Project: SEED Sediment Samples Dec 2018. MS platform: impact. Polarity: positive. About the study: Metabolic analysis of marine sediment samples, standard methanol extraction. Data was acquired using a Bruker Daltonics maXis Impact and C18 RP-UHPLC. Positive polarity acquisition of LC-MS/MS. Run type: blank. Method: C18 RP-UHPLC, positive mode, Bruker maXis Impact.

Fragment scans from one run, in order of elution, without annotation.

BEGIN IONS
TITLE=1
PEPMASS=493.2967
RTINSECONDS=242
493.2992 100
491.2785 13
END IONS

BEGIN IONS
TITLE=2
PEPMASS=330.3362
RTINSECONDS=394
330.3339 100
312.3260 23
88.0747 7
102.0938 5
END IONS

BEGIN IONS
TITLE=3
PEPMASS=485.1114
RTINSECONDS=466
485.1109 100
225.0592 5
END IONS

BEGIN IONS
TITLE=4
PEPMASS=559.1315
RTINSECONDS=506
559.1307 100
301.0557 5
223.0668 5
357.0646 4
225.0602 4
283.0533 3
281.0485 3
358.0703 3
266.9991 3
268.9983 3
359.0696 2
299.0631 2
END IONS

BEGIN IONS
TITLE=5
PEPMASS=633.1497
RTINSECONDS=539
633.1487 100
357.0673 11
355.0700 8
356.0687 7
223.0623 6
283.0474 5
358.0663 4
225.0592 4
285.0088 4
301.0594 4
224.0640 3
431.0856 3
361.0294 3
281.0502 2
299.0686 2
371.1036 2
287.0039 2
300.0640 2
282.0478 2
284.0471 2
266.9981 2
360.0302 2
149.0459 2
372.0977 2
286.0140 2
207.0313 1
298.0780 1
343.0168 1
END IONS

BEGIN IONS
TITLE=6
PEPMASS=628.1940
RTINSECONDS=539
355.0693 100
223.0626 56
356.0703 46
266.9976 34
285.0084 32
299.0623 27
281.0492 26
357.0666 26
371.0999 24
341.0165 18
359.0280 17
224.0639 15
225.0438 14
207.0311 14
282.0530 12
297.0803 11
73.0470 9
429.0876 9
267.9975 9
342.0164 8
430.0866 7
300.0652 7
372.1026 7
358.0662 7
360.0302 7
286.0088 7
287.0071 6
343.0145 6
END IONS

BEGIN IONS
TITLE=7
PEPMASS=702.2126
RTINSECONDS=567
355.0699 100
223.0630 41
356.0696 29
371.0992 26
359.0268 25
299.0621 24
341.0176 23
281.0499 22
285.0089 21
429.0888 21
266.9960 17
357.0689 14
297.0830 12
207.0301 11
73.0460 11
372.1024 10
445.1187 9
300.0613 8
342.0174 8
149.0437 8
225.0419 7
430.0850 7
282.0504 7
431.0829 6
373.0978 5
360.0331 5
268.9891 5
224.0616 4
END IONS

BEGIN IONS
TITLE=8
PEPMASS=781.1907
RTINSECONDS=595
781.1880 100
357.0636 9
355.0685 8
356.0707 8
299.0614 6
281.0511 5
73.0464 4
284.8120 4
283.0444 4
431.0843 4
224.0627 3
223.0645 3
361.0276 3
287.0029 3
266.9975 3
147.0668 3
373.0991 3
207.0325 2
285.0094 2
301.0621 2
371.1000 2
343.0219 2
360.0251 2
149.0466 2
359.0244 2
342.7759 2
341.0179 2
282.0497 2
END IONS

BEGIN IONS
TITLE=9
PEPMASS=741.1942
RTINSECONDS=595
281.0502 100
299.0601 88
341.0172 57
147.0642 49
359.0269 47
221.0831 34
149.0455 26
225.0421 26
355.0687 24
282.0511 23
415.0350 23
239.0960 22
429.0916 19
283.0467 19
416.0402 18
342.0180 18
300.0614 16
361.0294 16
207.0323 16
301.0585 16
73.0468 15
344.9779 14
356.0673 13
343.0088 11
326.9655 10
285.0084 9
360.0316 9
417.0352 9
END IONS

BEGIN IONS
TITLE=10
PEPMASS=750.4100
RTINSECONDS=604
709.3778 100
711.3806 61
710.3849 50
712.3857 18
284.8150 7
342.7734 5
184.8918 5
80.9470 5
354.0754 4
190.9005 3
196.8663 3
END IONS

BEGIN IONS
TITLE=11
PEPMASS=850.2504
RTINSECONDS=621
355.0693 100
371.1003 39
356.0699 33
299.0610 24
223.0636 23
359.0269 23
429.0879 21
357.0673 21
281.0494 19
341.0158 15
285.0086 14
372.1017 14
430.0885 12
445.1189 11
297.0826 10
266.9984 9
342.0170 7
282.0533 7
360.0264 6
373.1009 6
225.0433 6
149.0434 6
361.0288 6
221.0836 5
431.0804 5
358.0715 5
415.0380 4
300.0630 4
END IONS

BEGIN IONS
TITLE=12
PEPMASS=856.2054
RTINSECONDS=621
856.2045 100
357.0690 22
355.0698 21
356.0691 12
358.0670 11
223.0629 9
343.0134 8
373.1002 8
371.0995 6
281.0497 6
372.1014 6
341.0172 6
299.0587 5
431.0887 5
359.0640 5
285.0074 5
300.0602 4
224.0644 4
190.9022 4
447.1164 4
432.0809 3
301.0602 3
359.0263 3
342.0193 3
287.0178 3
283.0466 3
149.0431 3
268.0009 3
END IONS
